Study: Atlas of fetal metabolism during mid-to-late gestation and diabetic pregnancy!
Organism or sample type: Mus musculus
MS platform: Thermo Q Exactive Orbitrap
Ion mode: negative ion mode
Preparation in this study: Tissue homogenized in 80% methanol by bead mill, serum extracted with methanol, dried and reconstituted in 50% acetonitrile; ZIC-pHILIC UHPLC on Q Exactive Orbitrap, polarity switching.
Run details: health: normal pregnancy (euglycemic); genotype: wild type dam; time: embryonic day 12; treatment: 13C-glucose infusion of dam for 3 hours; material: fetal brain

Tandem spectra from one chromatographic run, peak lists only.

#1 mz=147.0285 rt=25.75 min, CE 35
84.9534[66];87.0071[100];147.0269[83]

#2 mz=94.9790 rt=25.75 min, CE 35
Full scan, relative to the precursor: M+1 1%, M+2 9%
76.9684[100];94.9790[68]

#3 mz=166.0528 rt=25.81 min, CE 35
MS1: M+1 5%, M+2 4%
68.9942[6];79.9558[37];80.9636[3];166.0528[100]

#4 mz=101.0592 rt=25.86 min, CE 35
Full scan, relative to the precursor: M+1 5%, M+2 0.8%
56.9943[100];60.9916[50];73.0280[5];99.0413[5];101.0592[100]

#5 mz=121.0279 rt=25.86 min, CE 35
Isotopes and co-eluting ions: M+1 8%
68.0085[7];79.9555[15];93.0327[12];94.9913[22];116.9225[7];
121.0277[100]

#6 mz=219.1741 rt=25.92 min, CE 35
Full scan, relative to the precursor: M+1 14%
219.0893[1];219.1152[1];219.1742[100];219.2097[1];219.2173[1];
219.2491[1];219.2695[1]

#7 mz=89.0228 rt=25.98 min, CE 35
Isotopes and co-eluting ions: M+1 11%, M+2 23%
60.6877[4];64.7952[4];66.5321[3];68.9103[4];87.1528[4];
89.0228[100]

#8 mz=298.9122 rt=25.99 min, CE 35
65.9409[5];79.9064[4];82.8835[4];84.9363[4];144.1516[4];
207.0281[4];214.9135[23];232.9231[10];280.9021[100];298.9133[13]

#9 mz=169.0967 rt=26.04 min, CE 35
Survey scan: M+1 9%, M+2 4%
68.0125[2];71.0122[9];82.0284[3];82.9098[2];125.0954[4];
140.0692[3];169.0965[100]

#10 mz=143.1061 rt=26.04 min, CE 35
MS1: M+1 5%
78.9983[10];83.0486[10];99.0435[39];143.1063[100]

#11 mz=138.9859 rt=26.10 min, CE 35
73.0280[54];78.9574[100];85.0486[24];113.9336[89]

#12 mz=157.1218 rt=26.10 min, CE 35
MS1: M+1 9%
90.9697[3];113.0593[10];113.0957[3];157.1219[100]

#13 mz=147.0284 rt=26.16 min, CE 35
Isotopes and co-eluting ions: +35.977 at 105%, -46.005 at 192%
75.0745[45];104.9343[40];123.9666[48];147.0274[100]

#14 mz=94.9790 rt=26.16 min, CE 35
76.9684[100];94.9790[81]

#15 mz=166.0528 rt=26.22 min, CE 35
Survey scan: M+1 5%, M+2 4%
68.9942[6];79.9558[36];80.9636[3];166.0528[100]

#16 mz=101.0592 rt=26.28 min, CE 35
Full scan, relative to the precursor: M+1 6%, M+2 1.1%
56.9943[99];60.9916[55];99.0410[5];101.0591[100]

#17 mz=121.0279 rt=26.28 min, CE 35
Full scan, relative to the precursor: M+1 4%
53.0510[7];79.9560[12];93.0331[19];94.9916[16];100.0865[8];
121.0279[100]

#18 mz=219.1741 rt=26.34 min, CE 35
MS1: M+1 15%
219.0964[1];219.1156[1];219.1742[100];219.2096[1];219.2636[1]

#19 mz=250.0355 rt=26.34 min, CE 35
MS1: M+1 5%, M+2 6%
166.0527[100]

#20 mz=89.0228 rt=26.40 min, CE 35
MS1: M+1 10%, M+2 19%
51.8356[3];55.0701[4];66.1605[4];67.5758[3];76.4097[4];
79.6235[4];81.7255[4];83.8552[4];84.7441[5];89.0229[100]

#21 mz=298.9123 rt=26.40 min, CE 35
66.0190[5];108.0354[5];207.8870[5];214.9133[17];218.0790[4];
232.9239[8];259.1061[7];280.9022[100];298.9128[13]

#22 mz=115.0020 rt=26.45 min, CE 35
68.9941[10];71.0123[100];71.0486[8];115.0023[8]

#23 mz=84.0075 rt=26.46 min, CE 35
50.0685[68];50.9148[67];55.1611[76];57.4986[75];64.4362[84];
74.8489[80];80.3306[100]

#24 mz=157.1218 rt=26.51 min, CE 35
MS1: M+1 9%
82.9758[2];90.9697[6];100.9449[2];113.0591[9];134.0082[2];
157.1219[100]

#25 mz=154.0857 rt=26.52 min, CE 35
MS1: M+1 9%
57.1064[5];60.8848[6];61.8516[5];69.4817[6];86.0847[6];
91.2422[10];127.0246[18];141.1952[7];154.0857[100]

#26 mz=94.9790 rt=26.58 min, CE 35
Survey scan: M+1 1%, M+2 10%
76.9684[100];94.9790[85]

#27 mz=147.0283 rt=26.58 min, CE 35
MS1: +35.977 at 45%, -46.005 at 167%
78.9699[82];95.0160[85];131.1062[100];147.0275[91]

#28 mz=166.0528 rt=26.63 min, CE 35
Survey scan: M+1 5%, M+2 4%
68.9942[5];79.9557[35];80.9636[3];166.0528[100]

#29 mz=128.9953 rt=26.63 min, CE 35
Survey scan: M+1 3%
58.9924[69];68.9942[66];85.0279[6];128.9953[100]

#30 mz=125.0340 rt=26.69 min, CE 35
71.0123[80];86.8763[88];96.0627[100]

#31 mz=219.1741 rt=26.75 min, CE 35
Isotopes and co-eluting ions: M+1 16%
219.0879[1];219.1152[1];219.1394[1];219.1742[100];219.2193[1];
219.2500[1];219.2717[1]

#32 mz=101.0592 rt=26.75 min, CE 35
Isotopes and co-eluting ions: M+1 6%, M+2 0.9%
56.9943[100];60.9916[59];99.0410[6];101.0591[97]

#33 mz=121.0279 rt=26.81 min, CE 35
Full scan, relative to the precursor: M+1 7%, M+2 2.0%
62.9897[5];77.9913[6];79.9558[9];93.0329[14];94.9915[17];
121.0280[100]

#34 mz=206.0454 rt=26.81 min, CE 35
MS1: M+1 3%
79.9559[6];166.0528[100]

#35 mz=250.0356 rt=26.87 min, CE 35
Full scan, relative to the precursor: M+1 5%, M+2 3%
166.0527[100]

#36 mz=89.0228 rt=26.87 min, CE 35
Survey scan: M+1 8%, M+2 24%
57.9598[4];59.0123[7];73.0102[5];89.0229[100]

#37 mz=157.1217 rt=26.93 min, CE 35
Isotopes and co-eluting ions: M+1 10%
90.9698[6];113.0592[16];113.0959[4];134.9711[3];157.1218[100]

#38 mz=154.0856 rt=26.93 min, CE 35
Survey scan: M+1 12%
50.0216[6];59.8895[5];85.0024[7];95.9702[6];102.0619[6];
110.0588[7];116.9503[6];127.0250[12];127.0756[7];154.0858[100]

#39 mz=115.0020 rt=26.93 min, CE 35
59.0123[6];68.9943[11];71.0122[100];71.0487[13];115.0022[12]

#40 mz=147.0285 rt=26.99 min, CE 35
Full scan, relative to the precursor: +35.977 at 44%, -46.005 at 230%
61.9867[45];139.8710[41];147.0279[100]

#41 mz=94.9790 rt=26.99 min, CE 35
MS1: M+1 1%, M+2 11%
76.9684[100];94.9790[87]

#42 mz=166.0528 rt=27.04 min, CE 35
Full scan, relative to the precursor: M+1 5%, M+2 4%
68.9942[6];79.9557[37];80.9636[4];166.0528[100]

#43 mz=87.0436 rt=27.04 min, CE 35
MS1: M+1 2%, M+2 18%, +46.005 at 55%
53.9904[4];55.9877[4];87.0436[100]

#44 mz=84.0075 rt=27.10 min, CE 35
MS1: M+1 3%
52.5848[84];61.1442[94];66.4360[94];70.0648[89];81.5409[100]

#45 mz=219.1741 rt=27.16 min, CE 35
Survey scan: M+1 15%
219.0958[1];219.1154[1];219.1381[1];219.1742[100];219.2203[1];
219.2635[1]

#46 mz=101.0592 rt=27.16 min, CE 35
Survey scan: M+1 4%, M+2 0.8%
56.9943[97];60.9916[55];99.0411[6];101.0592[100]

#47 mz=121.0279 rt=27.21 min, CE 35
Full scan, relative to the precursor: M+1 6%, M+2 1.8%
55.0181[7];69.9958[7];79.9559[13];93.0328[20];94.9916[16];
121.0278[100]

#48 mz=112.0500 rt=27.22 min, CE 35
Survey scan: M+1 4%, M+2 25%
56.6550[4];59.8122[4];68.9943[49];75.3223[4];76.4491[4];
79.9869[4];112.0500[100]

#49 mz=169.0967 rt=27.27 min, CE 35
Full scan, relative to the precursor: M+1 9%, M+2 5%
56.9515[2];71.0122[6];99.0131[2];125.0954[4];169.0966[100]

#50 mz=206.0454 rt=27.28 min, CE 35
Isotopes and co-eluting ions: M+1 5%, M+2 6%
79.9559[6];166.0528[100]

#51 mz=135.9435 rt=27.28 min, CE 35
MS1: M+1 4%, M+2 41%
109.9405[100];135.9434[71]

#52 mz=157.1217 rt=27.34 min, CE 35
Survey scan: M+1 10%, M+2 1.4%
86.9855[3];90.9695[10];102.9266[3];113.0593[14];114.0626[3];
157.1218[100]

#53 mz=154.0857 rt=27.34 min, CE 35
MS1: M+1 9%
69.4245[7];74.2441[7];85.0026[10];109.6983[7];116.5632[9];
127.0245[17];127.4533[8];141.2316[8];144.4360[8];154.0857[100]

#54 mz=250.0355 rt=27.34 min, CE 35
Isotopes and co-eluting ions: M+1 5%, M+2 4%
166.0527[100]

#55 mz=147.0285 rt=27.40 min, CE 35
56.9525[44];60.0923[33];147.0274[100]

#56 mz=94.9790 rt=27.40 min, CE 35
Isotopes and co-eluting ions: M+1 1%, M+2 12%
76.9684[100];94.9790[85]

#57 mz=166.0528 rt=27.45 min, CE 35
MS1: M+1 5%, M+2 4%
68.9942[5];79.9557[34];80.9635[3];166.0527[100]

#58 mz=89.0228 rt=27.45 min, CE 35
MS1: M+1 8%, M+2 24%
59.0123[4];73.0099[5];74.9428[4];89.0228[100]

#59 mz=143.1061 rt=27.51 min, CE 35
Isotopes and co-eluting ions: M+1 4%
78.9981[10];79.9041[6];99.0434[21];125.0593[8];143.1061[100]

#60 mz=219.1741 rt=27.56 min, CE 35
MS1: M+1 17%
219.0795[1];219.1159[1];219.1398[1];219.1494[1];219.1742[100];
219.2184[1];219.2587[1]

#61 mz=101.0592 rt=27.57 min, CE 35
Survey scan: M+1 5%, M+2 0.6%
56.9943[100];60.9916[55];61.9868[4];99.0411[5];101.0592[100]

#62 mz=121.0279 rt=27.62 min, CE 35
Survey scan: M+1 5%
79.0067[7];79.9560[13];93.0331[15];94.9917[12];110.0184[6];
121.0279[100]

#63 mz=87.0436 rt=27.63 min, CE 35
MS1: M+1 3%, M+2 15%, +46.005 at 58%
52.9581[4];68.9171[5];74.9917[4];87.0436[100]
